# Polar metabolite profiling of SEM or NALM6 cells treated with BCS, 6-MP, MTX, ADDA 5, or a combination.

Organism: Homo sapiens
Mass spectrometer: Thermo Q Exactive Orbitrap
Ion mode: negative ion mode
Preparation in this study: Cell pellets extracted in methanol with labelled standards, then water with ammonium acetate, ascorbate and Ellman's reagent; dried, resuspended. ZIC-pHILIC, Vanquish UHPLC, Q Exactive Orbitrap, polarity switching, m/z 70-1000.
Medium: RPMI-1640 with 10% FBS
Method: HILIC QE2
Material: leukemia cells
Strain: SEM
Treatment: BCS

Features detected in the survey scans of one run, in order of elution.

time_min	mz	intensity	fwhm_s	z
1.51	205.074	2.3e5	6	-
1.51	165.043	2.2e5	6	-
1.51	127.053	2.2e5	22	-
1.51	176.048	2.2e5	6	-
1.51	193.074	2.2e5	6	-
1.51	177.043	2.1e5	6	-
1.51	137.048	2.0e5	6	-
1.51	151.064	2.0e5	6	-
1.51	135.069	2.0e5	6	-
1.51	154.063	2.0e5	6	-
1.51	162.032	1.9e5	6	-
1.51	112.017	1.9e5	6	-
1.51	141.032	1.9e5	6	-
1.51	126.021	1.9e5	6	-
1.51	201.079	1.9e5	8	-
1.51	127.016	1.8e5	6	-
1.51	180.042	1.7e5	6	-
1.51	194.058	1.7e5	6	-
1.51	155.047	1.7e5	6	-
1.54	92.025	6.1e5	39	-
1.54	120.022	3.1e5	33	-
1.54	93.009	1.8e5	36	-
1.56	73.017	3.2e5	18	-
1.56	90.010	3.1e5	27	-
1.59	83.025	1.9e6	37	-
1.59	76.988	2.7e5	18	-
1.61	163.064	7.2e5	30	-
1.61	130.042	6.2e5	33	-
1.61	133.053	6.2e5	30	-
1.61	145.053	5.7e5	32	-
1.61	131.038	5.4e5	33	-
1.61	171.069	4.6e5	15	-
1.61	119.026	4.4e5	6	-
1.61	157.053	3.8e5	30	-
1.61	133.042	3.5e5	7	-
1.61	147.069	3.3e5	36	-
1.61	160.053	3.2e5	13	-
1.61	146.037	3.1e5	12	-
1.61	116.027	2.8e5	38	-
1.61	177.079	2.6e5	30	-
1.61	173.048	2.3e5	15	-
1.61	144.058	2.3e5	32	-
1.61	202.074	2.2e5	15	-
1.61	111.058	2.0e5	39	-
1.61	149.037	2.0e5	7	-
1.61	146.074	1.9e5	30	-
1.61	172.064	1.8e5	32	-
1.61	186.079	1.7e5	77	-
1.76	788.549	1.9e6	7	1
1.76	654.304	1.4e6	4	1
1.76	484.306	8.5e5	4	1
1.76	766.544	7.8e5	13	1
1.76	883.539	7.7e5	7	1
1.76	312.291	4.9e5	4	1
1.76	750.549	4.8e5	12	1
1.76	764.528	4.4e5	13	1
1.76	836.549	3.8e5	9	1
1.76	786.534	3.8e5	7	1
1.76	747.520	3.7e5	9	-
1.76	748.530	3.5e5	6	1
1.76	722.516	3.1e5	13	1
1.76	810.532	3.0e5	7	1
1.76	834.532	3.0e5	7	1
1.76	838.565	3.0e5	7	1
1.76	339.200	2.9e5	7	1
1.76	760.518	2.9e5	9	1
1.76	284.260	2.7e5	7	1
1.76	534.302	2.4e5	4	1
1.76	812.548	2.3e5	7	1
1.76	434.309	2.2e5	6	1
1.76	393.769	2.2e5	6	2
1.76	626.273	2.0e5	4	1
1.76	742.542	1.9e5	24	1
1.76	775.554	1.9e5	7	1
1.76	282.280	1.8e5	4	-
1.76	98.398	1.8e5	7	-
1.76	744.558	1.8e5	7	-
1.76	861.555	1.7e5	7	1
1.83	325.185	6.7e5	7	1
1.83	311.169	4.3e5	6	1
1.83	332.006	2.4e6	3	-
1.83	349.009	1.8e6	3	-
1.83	275.979	8.3e5	3	-
1.83	281.249	3.6e5	6	-
1.83	265.148	1.8e5	7	-
1.88	349.009	2.6e6	3	1
1.88	276.988	1.4e6	3	-
1.88	275.979	1.1e6	3	-
1.88	260.992	9.9e5	4	1
1.88	180.014	9.2e5	16	-
1.88	259.985	7.6e5	3	-
1.88	224.003	6.3e5	4	-
1.88	821.578	6.0e5	13	1
1.88	168.967	4.7e5	7	-
1.88	792.542	4.1e5	21	1
1.88	447.135	4.1e5	4	-
1.88	870.591	3.7e5	19	1
1.88	868.576	3.6e5	22	1
1.88	305.019	3.5e5	6	-
1.88	842.560	3.1e5	22	1
